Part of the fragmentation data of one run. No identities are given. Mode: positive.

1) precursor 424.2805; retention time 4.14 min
# mass/charge	Rel. Int. (%)
207.1091	68
278.0968	61
280.9351	84
295.1960	58
309.1726	58
362.1918	58
369.2292	70
395.1311	72
424.2758	100
424.2821	93

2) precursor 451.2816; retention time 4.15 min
# mass/charge	Rel. Int. (%)
99.0469	47
143.0784	46
173.1120	43
173.9957	42
211.1240	42
251.1592	100
251.1867	44
292.1978	43
311.2057	44
449.2341	56

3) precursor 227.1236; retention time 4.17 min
# mass/charge	Rel. Int. (%)
89.0202	9
109.1028	15
159.9842	11
170.0254	12
185.0970	9
187.2119	10
191.1766	12
214.7981	9
222.2088	12
227.1242	100

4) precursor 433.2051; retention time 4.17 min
# mass/charge	Rel. Int. (%)
102.0786	23
155.0690	31
203.0958	25
293.2114	24
293.2181	34
311.2209	72
312.2263	31
341.2099	29
430.2176	23
433.2034	100

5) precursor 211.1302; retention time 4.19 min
# mass/charge	Rel. Int. (%)
99.0469	48
129.0557	31
135.1164	28
136.1206	36
153.0304	30
175.1449	27
176.1499	40
209.1165	33
209.1868	26
211.1336	100

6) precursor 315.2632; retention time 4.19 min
# mass/charge	Rel. Int. (%)
107.0853	18
141.1282	18
141.9308	18
159.1069	15
209.1881	18
212.1991	100
213.2000	14
276.2512	16
313.1585	80
315.2650	18

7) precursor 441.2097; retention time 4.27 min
# mass/charge	Rel. Int. (%)
134.8257	29
217.1146	29
267.1282	33
271.1115	28
310.8162	31
348.1010	33
403.1393	28
426.3788	32
439.2446	28
441.2084	100

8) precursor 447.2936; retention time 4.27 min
# mass/charge	Rel. Int. (%)
119.0851	11
235.0945	16
261.1045	14
370.1095	17
423.1342	12
429.7266	15
433.2018	15
434.2106	11
445.2388	12
447.2936	100

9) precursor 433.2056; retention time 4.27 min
# mass/charge	Rel. Int. (%)
109.0675	10
131.0189	10
136.0765	17
155.0706	37
156.0787	10
209.9487	10
403.1873	11
407.8645	11
412.9408	10
433.2068	100

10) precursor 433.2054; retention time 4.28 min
# mass/charge	Rel. Int. (%)
113.0595	7
155.0667	12
156.0738	10
176.0838	7
217.0413	7
228.1250	7
293.2058	10
345.2032	7
414.2307	10
433.2039	100

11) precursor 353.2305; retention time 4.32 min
# mass/charge	Rel. Int. (%)
113.0991	10
127.1163	12
289.1034	9
294.1608	9
301.1644	9
309.1237	9
350.9289	13
351.2056	16
351.2347	9
353.2296	100

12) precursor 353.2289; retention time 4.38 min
# mass/charge	Rel. Int. (%)
115.0037	7
167.1443	8
234.0005	7
255.1550	7
261.1155	8
273.0718	7
285.3192	8
295.1861	8
351.2138	11
353.2295	100

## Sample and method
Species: Homo sapiens
Instrument: maXis
Preparation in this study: Skin swabs extracted in 50% ethanol, analysed by LC-MS/MS on a Bruker maXis qTOF.
Time: day 10
Material: facial skin swab
Study: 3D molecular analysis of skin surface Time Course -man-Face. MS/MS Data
